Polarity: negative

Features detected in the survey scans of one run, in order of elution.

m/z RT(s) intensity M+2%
723.142 1661 1.6e3 -
355.104 1661 1.5e3 -
432.225 1664 3.4e3 -
333.062 1664 2.4e3 -
891.311 1664 2.1e3 -
1075.307 1664 2.0e3 84
1147.700 1666 6.8e3 -
417.178 1669 4.7e3 -
1290.605 1669 2.4e3 -
823.234 1671 1.2e4 11
547.241 1677 2.5e3 -
519.122 1677 2.1e3 -
1320.662 1677 1.9e3 -
821.218 1677 1.5e3 -
457.209 1679 6.1e3 -
349.106 1679 4.4e3 -
759.820 1679 3.6e3 -
839.229 1679 1.9e3 -
680.791 1682 4.6e3 -
709.275 1682 1.6e3 -
581.153 1685 1.1e4 -
615.147 1685 2.1e3 -
1163.317 1688 7.0e3 17
530.899 1688 2.2e3 -
725.197 1691 1.1e4 -
848.311 1691 5.6e3 -
441.199 1691 3.5e3 -
775.833 1691 2.7e3 -
278.918 1691 2.2e3 -
516.247 1691 1.7e3 -
380.666 1691 1.6e3 -
395.193 1693 4.8e3 -
633.162 1693 2.4e3 -
380.415 1693 1.7e3 -
298.593 1696 4.0e3 -
733.160 1696 2.6e3 -
839.137 1696 2.4e3 -
199.063 1696 2.1e3 -
655.143 1696 2.0e3 -
477.141 1696 1.6e3 -
595.168 1698 2.7e3 -
567.210 1698 2.4e3 -
841.135 1698 1.5e3 -
1476.645 1701 4.2e3 -
361.151 1703 1.9e3 -
1041.644 1703 1.8e3 -
592.052 1705 4.4e3 -
867.388 1705 4.1e3 -
348.921 1710 4.1e3 -
739.158 1710 2.4e3 -
633.182 1710 2.4e3 -
823.234 1710 2.0e3 -
999.378 1710 1.5e3 -
461.240 1712 2.5e3 -
958.262 1712 2.2e3 -
641.174 1715 1.0e4 -
304.574 1715 9.1e3 -
677.136 1715 8.9e3 -
829.119 1715 7.0e3 66
645.125 1715 5.5e3 -
203.051 1715 4.4e3 -
791.129 1715 3.1e3 -
1110.539 1715 2.6e3 -
962.500 1715 2.4e3 -
647.120 1715 1.9e3 -
691.073 1715 1.8e3 -
524.883 1715 1.6e3 -
709.162 1715 1.5e3 -
655.154 1717 4.7e3 -
1063.394 1717 2.3e3 -
433.115 1717 2.0e3 -
1001.393 1717 1.9e3 -
1017.387 1717 1.9e3 -
221.963 1717 1.8e3 -
283.003 1717 1.6e3 -
1430.645 1719 1.2e4 -
162.954 1719 4.2e3 -
778.786 1719 4.1e3 -
1047.397 1719 3.8e3 -
253.611 1719 3.8e3 -
934.790 1719 3.3e3 -
777.786 1719 3.1e3 -
601.177 1719 2.5e3 -
1042.649 1719 1.7e3 -
878.337 1719 1.5e3 -
755.811 1721 1.4e4 -
737.823 1721 1.3e4 -
1476.645 1721 1.2e4 39
828.814 1721 8.7e3 -
881.802 1721 8.5e3 -
380.414 1721 7.4e3 -
380.665 1721 5.7e3 -
825.805 1721 4.8e3 -
789.805 1721 4.4e3 -
782.839 1721 4.2e3 -
1330.594 1721 3.6e3 -
912.379 1721 3.6e3 -
253.779 1721 2.9e3 -
842.796 1721 2.8e3 -
795.370 1721 1.6e3 -
